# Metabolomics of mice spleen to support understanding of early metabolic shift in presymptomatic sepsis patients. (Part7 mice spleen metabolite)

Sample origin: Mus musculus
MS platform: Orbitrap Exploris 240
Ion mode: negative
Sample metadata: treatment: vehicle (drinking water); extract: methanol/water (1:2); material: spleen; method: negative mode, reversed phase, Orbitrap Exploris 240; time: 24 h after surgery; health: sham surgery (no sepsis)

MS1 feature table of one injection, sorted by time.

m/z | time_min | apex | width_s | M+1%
326.057 | 5.06 | 1.4e5 | 3 | -
135.032 | 5.06 | 1.3e5 | 3 | -
588.066 | 5.06 | 1.3e5 | 3 | -
113.989 | 5.06 | 1.2e5 | 4 | 16
588.254 | 5.06 | 1.0e5 | 3 | -
205.035 | 5.06 | 8.8e4 | 3 | -
366.998 | 5.06 | 8.7e4 | 3 | -
431.064 | 5.06 | 8.5e4 | 3 | -
143.952 | 5.06 | 8.2e4 | 5 | -
735.004 | 5.06 | 7.8e4 | 2 | -
383.043 | 5.06 | 7.2e4 | 3 | -
397.032 | 5.06 | 5.8e4 | 3 | -
408.002 | 5.06 | 5.4e4 | 3 | -
360.072 | 5.07 | 9.5e4 | 3 | -
512.929 | 5.07 | 7.9e4 | 4 | -
414.945 | 5.07 | 5.1e4 | 4 | -
466.923 | 5.07 | 4.6e4 | 3 | -
434.986 | 5.07 | 4.5e4 | 3 | -
511.921 | 5.07 | 4.4e4 | 4 | -
401.967 | 5.08 | 2.9e5 | 4 | 22
427.915 | 5.08 | 7.8e4 | 4 | -
429.912 | 5.08 | 6.7e4 | 4 | -
395.932 | 5.08 | 5.6e4 | 3 | -
272.162 | 5.09 | 3.2e5 | 3 | -
400.257 | 5.09 | 1.0e5 | 3 | -
357.251 | 5.10 | 1.4e5 | 3 | -
332.194 | 5.10 | 9.2e4 | 3 | -
943.979 | 5.10 | 7.3e4 | 3 | 131
237.934 | 5.10 | 6.1e4 | 9 | -
406.949 | 5.11 | 1.3e5 | 3 | -
318.061 | 5.11 | 1.3e5 | 3 | -
415.231 | 5.11 | 8.1e4 | 5 | -
408.946 | 5.11 | 8.1e4 | 3 | -
486.221 | 5.11 | 7.9e4 | 3 | -
345.080 | 5.12 | 2.7e5 | 3 | -
565.177 | 5.12 | 1.8e5 | 3 | -
427.007 | 5.12 | 1.7e5 | 3 | -
332.031 | 5.12 | 1.5e5 | 3 | -
428.015 | 5.12 | 1.3e5 | 3 | -
311.974 | 5.12 | 1.1e5 | 3 | -
382.009 | 5.12 | 1.0e5 | 3 | -
350.072 | 5.12 | 9.0e4 | 3 | -
594.254 | 5.12 | 8.4e4 | 2 | -
416.978 | 5.12 | 8.2e4 | 3 | -
190.018 | 5.12 | 6.8e4 | 3 | -
481.934 | 5.12 | 6.4e4 | 3 | -
313.971 | 5.12 | 5.7e4 | 3 | -
324.168 | 5.12 | 5.6e4 | 3 | -
300.042 | 5.13 | 1.4e5 | 3 | -
322.003 | 5.13 | 1.3e5 | 3 | -
301.050 | 5.13 | 1.3e5 | 3 | -
326.998 | 5.13 | 1.2e5 | 3 | -
291.021 | 5.13 | 1.1e5 | 3 | -
554.222 | 5.13 | 8.6e4 | 3 | -
414.034 | 5.13 | 7.7e4 | 3 | -
432.124 | 5.13 | 7.1e4 | 3 | -
328.995 | 5.13 | 7.1e4 | 3 | -
317.094 | 5.13 | 6.4e4 | 3 | -
327.987 | 5.14 | 2.6e5 | 3 | -
385.257 | 5.14 | 1.1e5 | 3 | -
290.013 | 5.14 | 8.7e4 | 3 | -
344.052 | 5.14 | 5.8e4 | 3 | -
404.006 | 5.14 | 4.8e4 | 3 | -
215.869 | 5.16 | 3.5e5 | 11 | -
294.110 | 5.16 | 2.8e5 | 3 | 14
237.088 | 5.16 | 2.4e5 | 3 | -
309.113 | 5.16 | 9.7e4 | 3 | -
423.037 | 5.16 | 8.7e4 | 3 | -
349.868 | 5.16 | 8.1e4 | 55 | -
378.039 | 5.16 | 7.5e4 | 3 | -
332.147 | 5.16 | 6.1e4 | 5 | -
483.221 | 5.16 | 5.7e4 | 3 | -
402.980 | 5.16 | 5.2e4 | 3 | -
273.065 | 5.16 | 5.0e4 | 5 | -
531.279 | 5.17 | 9.1e4 | 2 | -
303.084 | 5.17 | 8.9e4 | 3 | -
475.991 | 5.17 | 5.2e4 | 3 | -
316.899 | 5.18 | 9.2e4 | 3 | -
465.211 | 5.18 | 6.9e4 | 3 | 21
255.822 | 5.18 | 6.5e4 | 8 | -
280.922 | 5.18 | 6.2e4 | 3 | -
388.134 | 5.19 | 3.5e5 | 3 | -
365.071 | 5.19 | 3.3e5 | 3 | -
377.940 | 5.19 | 2.8e5 | 3 | -
411.920 | 5.19 | 2.3e5 | 3 | -
312.115 | 5.19 | 2.2e5 | 3 | -
413.917 | 5.19 | 2.0e5 | 3 | -
319.066 | 5.19 | 1.7e5 | 3 | -
212.104 | 5.19 | 1.7e5 | 3 | -
287.055 | 5.19 | 1.7e5 | 3 | -
337.137 | 5.19 | 1.1e5 | 3 | -
320.146 | 5.19 | 9.9e4 | 3 | -
343.198 | 5.19 | 7.4e4 | 3 | -
398.950 | 5.19 | 6.8e4 | 3 | -
399.008 | 5.19 | 6.3e4 | 3 | -
367.047 | 5.19 | 6.0e4 | 3 | -
318.895 | 5.19 | 5.6e4 | 3 | -
394.006 | 5.19 | 4.9e4 | 3 | -
315.167 | 5.19 | 4.7e4 | 4 | -
464.996 | 5.19 | 4.6e4 | 3 | -
